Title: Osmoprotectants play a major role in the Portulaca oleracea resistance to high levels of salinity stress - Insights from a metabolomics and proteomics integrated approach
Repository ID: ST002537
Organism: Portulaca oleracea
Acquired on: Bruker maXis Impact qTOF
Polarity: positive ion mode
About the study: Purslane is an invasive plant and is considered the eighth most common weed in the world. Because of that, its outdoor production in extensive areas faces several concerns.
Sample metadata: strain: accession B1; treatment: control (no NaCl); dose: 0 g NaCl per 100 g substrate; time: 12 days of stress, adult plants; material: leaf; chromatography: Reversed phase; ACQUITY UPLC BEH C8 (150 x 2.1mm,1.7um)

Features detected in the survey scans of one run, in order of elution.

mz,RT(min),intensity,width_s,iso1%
763.302,4.96,1.4e3,11,61
700.510,4.96,8.5e2,5,-
869.559,4.96,7.9e2,9,-
817.264,4.97,1.3e3,8,-
720.192,4.97,1.1e3,74,-
971.708,4.97,1.0e3,8,-
468.390,4.97,9.1e2,11,-
767.616,4.97,8.6e2,3,-
308.195,4.97,7.8e2,4,-
904.538,4.98,1.1e3,11,-
988.549,4.98,9.2e2,11,-
882.555,4.98,9.1e2,11,-
984.208,4.99,1.1e3,48,-
821.602,4.99,1.1e3,6,-
758.223,4.99,9.8e2,34,-
526.432,4.99,9.3e2,9,-
763.250,4.99,8.7e2,4,-
855.289,4.99,8.5e2,6,-
424.365,4.99,8.0e2,6,-
778.235,5.00,1.4e3,37,-
800.659,5.00,1.2e3,10,-
913.665,5.00,9.0e2,15,-
371.229,5.00,9.0e2,6,-
391.343,5.00,8.1e2,6,-
300.897,5.00,1.1e3,20,-
662.151,5.01,1.0e3,6,-
684.203,5.01,8.2e2,4,-
345.137,5.02,9.6e2,13,-
377.330,5.02,8.3e2,6,-
395.367,5.03,1.5e3,6,-
954.687,5.03,1.2e3,87,-
805.608,5.04,1.4e3,12,61
747.578,5.04,1.1e3,10,-
739.204,5.04,9.8e2,5,-
875.306,5.04,9.2e2,17,-
821.594,5.04,8.7e2,9,-
939.545,5.05,9.1e2,6,-
313.274,5.05,7.8e2,6,-
682.637,5.05,1.2e3,11,-
935.663,5.05,1.0e3,11,-
420.320,5.05,8.2e2,8,-
817.264,5.05,8.2e2,3,-
746.572,5.06,1.6e3,11,-
739.874,5.06,1.0e3,7,-
415.272,5.06,8.9e2,3,-
424.365,5.06,8.0e2,6,-
1002.647,5.07,1.3e3,11,-
720.527,5.07,9.2e2,2,-
897.647,5.08,8.0e2,3,-
1013.229,5.09,1.1e3,16,-
683.640,5.09,8.6e2,8,-
642.803,5.09,8.2e2,4,-
836.945,5.09,8.0e2,4,-
363.313,5.09,8.0e2,5,-
934.660,5.10,1.5e3,9,-
424.898,5.10,1.4e3,21,-
693.497,5.10,8.3e2,6,-
752.040,5.10,7.9e2,7,-
1003.649,5.10,1.2e3,10,-
681.163,5.12,9.5e2,52,-
546.538,5.13,1.7e3,13,-
701.180,5.13,9.3e2,23,-
933.348,5.14,1.1e3,16,-
700.511,5.14,9.5e2,8,-
835.942,5.14,9.1e2,48,-
704.270,5.14,8.8e2,4,-
354.286,5.15,9.9e2,12,-
359.317,5.15,8.2e2,5,-
722.517,5.15,8.2e2,29,99
810.083,5.15,9.6e2,32,-
397.272,5.16,8.9e2,7,-
826.577,5.16,7.8e2,8,-
720.529,5.17,1.1e3,16,-
777.899,5.17,1.1e3,11,-
855.290,5.17,1.1e3,8,-
468.391,5.17,8.6e2,6,-
299.163,5.18,1.1e3,13,-
946.576,5.19,1.2e3,12,62
955.187,5.19,1.1e3,35,-
894.656,5.19,8.9e2,18,-
1012.728,5.19,8.2e2,9,-
817.264,5.20,1.2e3,17,-
558.249,5.20,9.5e2,13,-
430.914,5.20,8.8e2,6,-
739.205,5.20,8.8e2,13,177
1100.291,5.20,8.0e2,9,-
428.398,5.20,1.7e3,11,-
797.917,5.20,1.1e3,16,-
299.260,5.20,1.0e3,33,-
913.666,5.22,1.0e3,21,-
393.297,5.23,1.5e3,14,-
1042.251,5.23,1.1e3,52,-
623.032,5.24,9.3e2,11,-
700.845,5.25,1.2e3,95,-
466.355,5.25,1.1e3,11,-
867.624,5.25,9.8e2,32,-
377.327,5.25,9.0e2,8,-
718.781,5.25,8.4e2,6,-
468.389,5.25,8.2e2,4,-
681.495,5.27,1.2e3,39,-
778.569,5.27,1.1e3,6,-
824.577,5.27,1.0e3,9,-
952.362,5.27,8.9e2,22,-
300.930,5.27,8.8e2,8,-
473.830,5.27,8.6e2,13,-
797.248,5.28,1.3e3,7,-
297.877,5.29,1.4e3,3,-
839.103,5.29,1.1e3,33,-
875.305,5.29,9.7e2,9,-
338.277,5.30,9.2e2,7,-
681.165,5.30,8.4e2,4,-
617.504,5.30,1.6e3,13,-
570.458,5.30,9.1e2,6,-
367.115,5.30,8.9e2,7,-
461.366,5.31,8.6e2,6,-
450.380,5.32,1.7e3,11,-
550.630,5.33,1.1e3,16,-
809.598,5.33,9.9e2,5,-
445.425,5.35,1.7e3,8,-
693.497,5.35,7.9e2,5,-
308.194,5.35,9.7e2,21,-
952.697,5.35,7.8e2,7,-
388.257,5.36,1.1e3,5,-
870.623,5.36,8.6e2,9,-
359.317,5.37,1.1e3,41,-
1070.771,5.37,9.2e2,30,-
297.879,5.38,1.2e3,6,-
432.422,5.38,1.0e3,11,-
549.408,5.38,1.0e3,31,-
489.808,5.39,1.6e3,31,-
593.516,5.39,1.1e3,9,-
678.620,5.39,9.0e2,11,-
925.665,5.40,1.1e3,58,-
341.307,5.40,8.4e2,6,-
458.264,5.40,8.1e2,4,-
739.203,5.40,8.1e2,3,-
331.924,5.40,7.8e2,4,-
777.900,5.40,1.5e3,7,-
868.124,5.40,1.2e3,13,-
739.875,5.40,1.0e3,41,-
371.103,5.40,9.5e2,20,-
558.251,5.40,8.4e2,15,-
855.959,5.42,9.9e2,30,-
345.133,5.42,8.7e2,4,-
719.858,5.43,1.2e3,82,-
758.224,5.43,9.1e2,10,-
1013.728,5.43,8.6e2,6,-
468.392,5.44,1.0e3,9,-
955.686,5.44,9.8e2,4,-
1129.311,5.44,9.2e2,12,-
315.158,5.44,9.0e2,4,-
306.895,5.44,8.3e2,24,-
623.122,5.44,8.1e2,3,-
353.268,5.45,1.2e3,90,-
453.350,5.45,1.0e3,8,-
433.333,5.45,9.9e2,17,-
722.518,5.45,9.1e2,5,-
438.381,5.45,1.1e3,28,-
720.528,5.46,8.8e2,6,-
417.264,5.46,8.4e2,8,-
304.897,5.47,1.6e3,6,-
623.032,5.47,1.1e3,16,-
371.230,5.47,7.8e2,5,-
814.635,5.48,1.7e3,14,-
571.389,5.48,1.2e3,15,-
817.264,5.48,9.9e2,17,-
878.821,5.48,9.1e2,7,-
436.280,5.50,1.4e3,15,-
435.363,5.50,1.3e3,10,-
836.613,5.50,1.3e3,61,-
429.373,5.50,9.3e2,7,-
661.818,5.50,9.3e2,8,-
780.558,5.50,1.3e3,50,-
383.368,5.50,8.3e2,10,-
797.917,5.51,1.3e3,18,-
933.014,5.51,1.2e3,15,-
751.538,5.51,1.1e3,14,-
810.082,5.51,9.3e2,25,-
723.020,5.52,8.4e2,4,-
295.300,5.52,8.1e2,10,-
345.135,5.53,1.3e3,35,-
461.364,5.53,1.2e3,71,-
983.708,5.53,9.9e2,20,-
777.899,5.53,9.5e2,7,-
675.497,5.54,1.0e3,5,-
815.640,5.54,9.9e2,18,-
660.489,5.54,8.0e2,10,-
1012.727,5.55,9.2e2,31,-
327.079,5.55,8.8e2,3,-
781.061,5.55,8.7e2,13,-
719.858,5.55,1.1e3,14,103
367.113,5.56,8.1e2,5,-
468.391,5.56,7.8e2,12,-
297.244,5.58,1.2e3,123,-
897.655,5.58,1.0e3,5,-
875.306,5.59,1.2e3,50,-
739.206,5.59,1.1e3,14,-
378.901,5.60,9.0e2,30,-
306.894,5.60,9.6e2,13,-
662.150,5.60,8.9e2,12,-
433.332,5.61,9.1e2,10,-
868.125,5.61,8.4e2,12,-
681.162,5.61,8.3e2,11,-
874.971,5.62,1.1e3,140,-
983.709,5.62,1.1e3,3,-
299.162,5.63,8.1e2,14,-
431.243,5.63,7.8e2,8,-
441.410,5.64,1.1e3,10,-
778.569,5.64,1.0e3,26,-
330.176,5.64,9.1e2,6,-
896.652,5.65,1.7e3,8,-
868.688,5.65,1.1e3,8,-
874.637,5.65,1.0e3,10,-
1010.402,5.65,9.3e2,4,-
836.277,5.65,1.4e3,25,-
1013.229,5.65,1.3e3,18,-
486.308,5.65,1.1e3,12,-
699.549,5.65,9.0e2,18,-
1041.751,5.65,8.0e2,8,-
505.855,5.66,1.7e3,6,-
300.897,5.66,1.1e3,30,-
839.103,5.66,8.8e2,11,-
758.224,5.67,9.9e2,10,109
858.705,5.68,1.7e3,12,79
354.285,5.68,1.1e3,19,-
991.056,5.70,1.1e3,5,-
325.202,5.70,9.2e2,7,-
429.374,5.70,9.0e2,8,-
933.348,5.70,9.4e2,22,-
914.002,5.70,8.1e2,10,86
760.224,5.70,8.0e2,4,-
295.301,5.70,7.8e2,3,-
983.706,5.71,8.8e2,5,-
371.102,5.71,8.2e2,5,-
932.679,5.71,7.9e2,11,-
855.959,5.72,7.9e2,9,-
511.474,5.72,7.8e2,15,-
926.166,5.73,1.1e3,120,-
780.560,5.73,9.3e2,36,-
897.146,5.73,8.4e2,11,-
1070.768,5.73,8.2e2,6,-
768.629,5.73,8.2e2,10,-
310.203,5.73,7.8e2,5,-
816.595,5.74,1.1e3,56,-
571.388,5.74,8.4e2,8,-
752.041,5.75,8.2e2,9,-
1282.817,5.76,9.3e2,12,-
855.290,5.77,1.0e3,31,-
999.491,5.78,1.2e3,11,-
1002.764,5.78,9.5e2,10,-
909.531,5.79,1.7e3,11,-
642.517,5.79,1.7e3,12,-
659.491,5.79,1.3e3,8,-
810.084,5.79,8.4e2,5,-
430.912,5.79,7.8e2,7,-
1053.506,5.80,9.2e2,11,-
619.530,5.80,1.4e3,9,-
952.362,5.80,9.3e2,9,114
433.334,5.80,8.9e2,15,-
797.915,5.80,8.5e2,5,-
855.625,5.81,1.4e3,76,-
1007.720,5.81,1.3e3,9,70
952.517,5.81,1.1e3,9,-
1023.694,5.81,1.1e3,9,-
894.989,5.81,1.0e3,16,-
910.536,5.81,9.4e2,12,-
1003.769,5.81,8.4e2,9,-
984.209,5.82,1.0e3,17,-
341.306,5.82,9.7e2,15,-
977.502,5.83,1.4e3,11,75
1283.822,5.83,1.2e3,12,80
1013.499,5.83,1.1e3,9,76
927.537,5.83,7.8e2,6,-
871.577,5.84,1.7e3,11,69
925.535,5.84,1.4e3,11,-
1000.490,5.84,1.1e3,10,-
760.587,5.84,9.4e2,21,-
954.531,5.84,8.6e2,5,-
468.391,5.84,8.1e2,11,-
891.531,5.85,1.7e3,12,-
893.986,5.85,1.4e3,15,95
816.930,5.85,1.4e3,6,-
936.528,5.85,1.0e3,12,-
616.253,5.85,8.2e2,6,-
972.043,5.85,8.1e2,5,-
1352.305,5.85,7.9e2,3,-
898.554,5.85,1.7e3,8,-
894.046,5.85,1.7e3,9,88
1051.502,5.85,1.6e3,11,99
981.524,5.85,1.2e3,8,-
951.515,5.85,1.2e3,10,-
1351.808,5.85,1.1e3,5,-
739.206,5.85,1.0e3,6,-
894.243,5.85,9.9e2,6,-
923.521,5.85,7.8e2,4,-
976.500,5.86,1.6e3,12,-
1440.941,5.86,1.6e3,12,77
897.144,5.86,1.2e3,15,94
306.895,5.86,9.5e2,2,-
299.162,5.86,9.0e2,4,-
354.285,5.86,8.2e2,15,-
1001.491,5.87,1.3e3,7,56
953.527,5.88,1.3e3,13,-
758.557,5.88,1.0e3,34,-
378.902,5.88,1.0e3,4,-
941.536,5.88,9.5e2,9,89
1438.933,5.89,1.5e3,13,-
662.150,5.89,9.3e2,6,-
817.264,5.90,1.4e3,22,-
878.821,5.90,9.1e2,10,-
315.157,5.91,1.0e3,28,-
700.512,5.91,9.4e2,14,-
371.229,5.92,1.0e3,13,-
322.917,5.92,8.5e2,9,-
353.268,5.94,1.1e3,10,-
295.300,5.94,9.2e2,7,-
558.249,5.94,8.0e2,21,-
345.133,5.95,1.3e3,5,-
874.638,5.95,1.0e3,19,-
778.569,5.95,9.3e2,8,-
664.467,5.95,7.9e2,3,-
751.539,5.95,1.0e3,23,88
586.508,5.95,7.9e2,3,-
580.547,5.96,8.8e2,5,-
689.758,5.96,8.2e2,7,-
551.503,5.97,1.0e3,9,-
894.653,5.97,1.0e3,10,-
585.501,5.97,1.0e3,12,-
678.621,5.97,9.3e2,7,-
306.896,5.98,9.2e2,3,-
786.601,5.98,8.5e2,16,-
1012.728,5.98,8.4e2,7,-
1071.272,5.99,9.0e2,24,-
545.508,6.00,1.3e3,4,-
586.542,6.00,1.2e3,11,-
592.501,6.00,9.0e2,10,-
377.327,6.00,8.8e2,5,-
608.476,6.00,1.3e3,8,-
397.273,6.00,1.2e3,15,-
867.624,6.01,1.3e3,16,-
810.083,6.01,8.6e2,9,-
839.102,6.02,1.1e3,17,-
587.546,6.02,8.5e2,5,-
777.899,6.04,1.1e3,21,-
623.033,6.04,9.9e2,30,-
571.390,6.04,1.0e3,7,-
438.380,6.04,8.4e2,29,-
359.316,6.04,8.2e2,5,-
893.985,6.05,9.4e2,22,-
781.061,6.05,8.6e2,9,-
372.888,6.05,7.9e2,6,-
331.924,6.06,8.9e2,11,-
723.019,6.06,8.1e2,3,-
550.631,6.07,9.4e2,14,-
1013.736,6.07,8.0e2,4,-
602.480,6.08,1.1e3,11,-
835.943,6.08,9.8e2,14,-
431.243,6.09,8.6e2,14,-
971.709,6.09,1.2e3,42,-
354.287,6.09,1.0e3,10,-
1010.404,6.09,9.2e2,4,-
362.162,6.09,8.5e2,5,-
851.681,6.10,1.4e3,13,-
797.917,6.10,9.8e2,36,87
1071.769,6.10,7.9e2,3,-
378.901,6.12,9.1e2,4,-
747.799,6.12,8.6e2,6,-
654.335,6.12,8.2e2,3,-
526.432,6.13,8.6e2,9,-
430.914,6.14,1.1e3,65,-
360.324,6.14,9.7e2,5,-
855.959,6.14,1.3e3,33,-
868.124,6.14,9.1e2,4,-
306.895,6.14,8.7e2,5,-
836.613,6.14,8.6e2,2,-
642.468,6.14,8.5e2,14,92
489.808,6.15,1.8e3,13,-
925.667,6.15,8.6e2,8,-
689.758,6.15,8.2e2,5,-
828.695,6.16,1.6e3,14,68
866.651,6.16,1.3e3,12,-
983.707,6.16,1.2e3,14,-
681.163,6.16,9.6e2,11,-
897.146,6.16,9.1e2,18,-
816.595,6.16,9.0e2,5,-
614.565,6.16,8.0e2,6,-
489.315,6.16,8.0e2,8,-
473.340,6.17,1.4e3,10,50
315.158,6.17,1.0e3,14,-
955.189,6.17,8.2e2,10,-
991.054,6.17,8.2e2,7,-
345.137,6.18,1.2e3,14,-
522.600,6.18,8.6e2,7,-
805.604,6.19,8.9e2,6,-
913.331,6.19,7.9e2,9,-
367.114,6.19,8.0e2,10,-
896.710,6.20,1.6e3,11,-
664.466,6.20,9.0e2,14,-
577.521,6.21,1.7e3,7,-
821.588,6.21,1.5e3,16,66
